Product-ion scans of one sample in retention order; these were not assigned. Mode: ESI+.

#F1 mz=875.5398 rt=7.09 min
large, >15%: 875.540
small, <15%: 662.399 789.467 790.471 803.481 804.485 873.558

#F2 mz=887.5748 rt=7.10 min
large, >15%: 887.575
small, <15%: 299.247 300.250 645.347 646.352 647.349

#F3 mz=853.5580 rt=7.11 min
large, >15%: 186.130 196.115 214.128 314.185 328.202 381.265 399.279 400.284 427.275 527.331 541.348 612.422 613.425 825.560
small, <15%: 168.119 215.130 296.174 310.191 315.188 382.271 409.263 428.277 542.352 594.408 640.415 740.471 741.472 826.564

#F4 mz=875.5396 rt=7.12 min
large, >15%: 875.539
small, <15%: 789.468 790.472 803.479 804.486

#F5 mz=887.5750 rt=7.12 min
large, >15%: 887.575
small, <15%: 299.246 300.250 524.473 645.346 646.352 647.351

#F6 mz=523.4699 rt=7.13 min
large, >15%: 95.056 109.074 523.468
small, <15%: 71.053 79.021 81.038 83.052 85.071 96.060 97.072 110.078 111.090 123.091 124.094 125.108 137.108 138.113 151.125 207.194 225.204 237.098

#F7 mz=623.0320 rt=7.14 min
large, >15%: 393.964 455.983 475.989 477.985 540.004 558.015 623.032
small, <15%: 289.930 291.928 331.945 351.952 353.949 395.963 413.971 415.967 457.980 541.006

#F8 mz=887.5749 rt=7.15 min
large, >15%: 887.575
small, <15%: 299.247 300.252 645.347 646.351 647.353

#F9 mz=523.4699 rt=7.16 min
large, >15%: 95.055 109.074 137.107 523.470
small, <15%: 69.036 71.052 81.039 83.055 85.071 96.060 97.072 110.078 111.091 123.091 125.109 151.125 165.141 207.194 226.204 299.247

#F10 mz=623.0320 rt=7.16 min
large, >15%: 393.964 475.990 477.985 540.004 558.015 623.032
small, <15%: 269.924 289.932 331.945 351.951 413.971 415.967 455.984 457.980 541.006

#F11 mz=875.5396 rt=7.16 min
large, >15%: 875.538
small, <15%: 194.986 299.247 331.121 509.461 662.390 704.455 789.458 790.485 803.479 872.177 873.475 873.561

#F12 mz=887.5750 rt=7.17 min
large, >15%: 887.575
small, <15%: 299.246 300.251 524.470 645.347 646.349 647.350 803.482 804.485 817.493

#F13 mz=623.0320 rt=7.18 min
large, >15%: 393.964 455.985 475.989 477.986 540.004 558.016 623.031
small, <15%: 269.924 289.931 331.945 333.941 351.951 413.971 415.967 457.979 541.006

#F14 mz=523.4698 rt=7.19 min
large, >15%: 95.056 109.073 523.469
small, <15%: 69.036 71.052 81.038 83.055 85.070 97.073 110.077 111.091 123.093 125.110 137.110 151.126 207.193 225.205 520.394

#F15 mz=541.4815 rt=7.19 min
large, >15%: 299.247 300.250
small, <15%: 81.039 85.070 95.056 109.074 123.092 125.107 137.109 243.218 301.254 523.470 524.474

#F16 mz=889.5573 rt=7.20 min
large, >15%: 887.574 889.556
small, <15%: 645.346 646.350 803.483

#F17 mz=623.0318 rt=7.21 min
large, >15%: 393.964 455.982 475.989 477.986 540.004 558.015 623.032
small, <15%: 269.924 289.932 291.928 329.949 331.943 333.941 351.952 353.947 395.959 413.971 415.967 457.978 541.008

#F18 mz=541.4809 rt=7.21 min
large, >15%: 299.247 300.250
small, <15%: 85.070 95.056 97.072 109.074 111.091 123.091 125.108 137.109 151.125 243.217 256.249 285.231 301.251 313.263 523.469 524.474

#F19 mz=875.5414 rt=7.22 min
large, >15%: 875.539
small, <15%: 194.984 378.113 509.450 662.398 789.464 790.471 803.481 804.480 873.555

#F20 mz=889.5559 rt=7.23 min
large, >15%: 887.575 889.556
small, <15%: 645.346 646.351 803.481 804.484 817.497

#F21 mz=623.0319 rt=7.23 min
large, >15%: 393.964 455.983 475.989 477.985 540.004 558.014 623.031
small, <15%: 289.931 329.949 331.945 351.952 353.946 413.971 415.967 457.978 541.008

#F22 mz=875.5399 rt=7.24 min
large, >15%: 875.540
small, <15%: 194.985 377.131 449.261 509.451 704.453 726.444 789.468 790.469 803.478 804.479 819.478 873.383 873.553

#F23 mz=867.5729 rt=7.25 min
large, >15%: 168.118 186.130 196.115 210.131 214.127 228.145 314.187 328.203 381.270 395.286 399.279 400.282 413.296 414.298 427.275 441.291 541.346 612.421 626.438 627.436 654.435 754.486 839.577 840.582
small, <15%: 200.148 555.365 608.426 613.424

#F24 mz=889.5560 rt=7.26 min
large, >15%: 889.556
small, <15%: 645.348 803.481 804.487 817.497 887.574

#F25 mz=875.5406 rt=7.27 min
large, >15%: 875.542
small, <15%: 194.984 198.959 377.129 510.456 703.451 704.455 790.477 803.479 872.169 873.559

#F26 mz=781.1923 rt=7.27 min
large, >15%: 355.061 356.062 781.190
small, <15%: 149.021 167.035 198.956 223.048 224.046 225.028 281.038 283.036 284.996 285.996 286.997 298.070 299.052 300.051 301.049 357.060 358.061 359.022 360.018 361.022 371.093 372.092 373.092 430.084 725.436

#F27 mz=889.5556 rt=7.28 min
large, >15%: 889.555
small, <15%: 645.347 803.482 804.484 817.498 887.574

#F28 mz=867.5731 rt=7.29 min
large, >15%: 168.118 186.130 194.984 196.115 200.146 210.131 214.126 228.143 314.186 328.203 342.215 381.269 395.284 399.279 400.285 413.295 427.277 428.276 441.291 541.346 542.352 612.422 626.436 703.455 725.439 754.486 839.579
small, <15%: 608.430

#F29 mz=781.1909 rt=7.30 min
large, >15%: 357.059 781.190
small, <15%: 73.013 223.048 224.051 225.044 284.997 286.997 297.070 298.074 299.051 300.050 301.048 355.063 356.063 358.060 359.020 360.021 361.016 371.093 372.092 373.087 429.080 430.084 431.086 432.083 523.463 725.450

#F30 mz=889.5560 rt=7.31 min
large, >15%: 887.575 889.556
small, <15%: 645.344 646.355 725.437 803.482 804.487 805.494 817.500

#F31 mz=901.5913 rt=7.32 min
large, >15%: 901.591
small, <15%: 299.248 313.263 538.491 631.326 645.347 646.351 647.349 659.362 660.365 817.501 818.502

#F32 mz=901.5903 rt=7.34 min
large, >15%: 901.590
small, <15%: 299.246 300.248 313.265 538.488 631.328 645.346 646.350 647.355 659.362 660.366 817.500

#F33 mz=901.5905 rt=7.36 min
large, >15%: 901.590
small, <15%: 299.248 313.265 314.265 645.346 646.349 647.352 659.364 660.368 817.497 818.505

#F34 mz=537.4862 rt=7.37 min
large, >15%: 81.040 95.056 109.073 239.222 256.250 282.269 299.249 311.282 537.484
small, <15%: 83.056 97.073 111.088 123.094 151.124 264.258 283.250 284.282 299.297 535.342

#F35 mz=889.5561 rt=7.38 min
large, >15%: 889.555
small, <15%: 198.957 299.246 645.346 725.438 803.484 804.489 817.496 887.573

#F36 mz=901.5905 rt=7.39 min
large, >15%: 901.591
small, <15%: 145.025 299.246 313.265 314.264 413.295 538.492 631.325 645.345 646.352 647.356 659.361 660.367 817.499 818.497

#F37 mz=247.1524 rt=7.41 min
large, >15%: 124.061 148.063
small, <15%: 83.029 107.032 125.065 149.066 165.093

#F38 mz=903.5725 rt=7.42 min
large, >15%: 901.590 903.573
small, <15%: 645.349 646.350 659.364 817.496

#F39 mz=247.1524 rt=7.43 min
large, >15%: 124.061 148.064
small, <15%: 83.029 107.033 125.062 149.067 154.052 165.092 166.095 189.096

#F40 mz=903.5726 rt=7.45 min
large, >15%: 901.591 903.573
small, <15%: 645.346 646.352 659.363 817.498

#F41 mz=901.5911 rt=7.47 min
large, >15%: 901.590
small, <15%: 299.249 300.253 313.265 314.268 537.479 538.491 631.332 645.347 646.351 647.360 659.365 660.367 817.500 818.497

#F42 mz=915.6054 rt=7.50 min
large, >15%: 915.607
small, <15%: 299.245 300.257 327.279 328.283 552.499 645.347 646.348 647.361 673.380 674.377 913.590

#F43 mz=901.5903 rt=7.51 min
large, >15%: 901.589
small, <15%: 194.985 313.265 645.346 646.348 659.363 731.495 817.487

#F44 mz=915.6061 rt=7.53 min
large, >15%: 915.606
small, <15%: 299.248 327.277 645.347 646.347 673.378 674.379

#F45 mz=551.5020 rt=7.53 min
large, >15%: 95.058 123.091 299.246 551.499
small, <15%: 71.051 79.022 81.038 83.056 85.071 97.072 109.073 110.076 111.089 135.090 137.109 211.127 223.046 225.205 229.139 235.224 277.132 296.321 313.261 537.481 549.288 549.415

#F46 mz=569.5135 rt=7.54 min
large, >15%: 299.247 300.250 327.279 328.284 551.503 552.505
small, <15%: 71.052 81.039 83.056 85.070 95.056 97.072 109.075 111.089 123.092 125.108 137.108 151.126 243.218 261.230 271.252 282.259 283.267 284.283 301.252 311.299 329.286 553.508

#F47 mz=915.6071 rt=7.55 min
large, >15%: 915.606
small, <15%: 299.248 300.252 327.280 645.348 646.351 673.377 674.382

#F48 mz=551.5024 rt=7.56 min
large, >15%: 95.056 109.074 229.137 551.502
small, <15%: 71.054 81.040 123.092 137.107 151.126 183.131 211.126 299.246 493.997

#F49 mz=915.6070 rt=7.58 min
large, >15%: 915.606
small, <15%: 299.249 327.280 328.285 552.505 645.349 646.351 673.383 674.379

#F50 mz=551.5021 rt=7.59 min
large, >15%: 85.071 95.056 109.074 123.091 137.109 551.502
small, <15%: 123.015 313.267 355.064 549.334

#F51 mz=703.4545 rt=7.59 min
large, >15%: 194.985 509.455 703.455
small, <15%: 123.092 176.972 195.987 196.987 355.068 461.226 475.242 510.462 531.437 700.427

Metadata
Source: Bacillus sp.
Acquired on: impact HD
Study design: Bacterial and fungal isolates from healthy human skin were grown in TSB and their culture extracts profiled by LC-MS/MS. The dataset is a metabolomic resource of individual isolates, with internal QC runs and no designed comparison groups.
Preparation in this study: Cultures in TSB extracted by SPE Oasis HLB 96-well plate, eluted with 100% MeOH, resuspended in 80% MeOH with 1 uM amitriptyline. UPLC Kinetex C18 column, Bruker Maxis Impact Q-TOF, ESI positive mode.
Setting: human skin isolate
Medium: TSB
Extract: SPE HLB, 100% MeOH elution
Material: culture extract of skin isolate
Study: Human Skin Microbiome Isolates
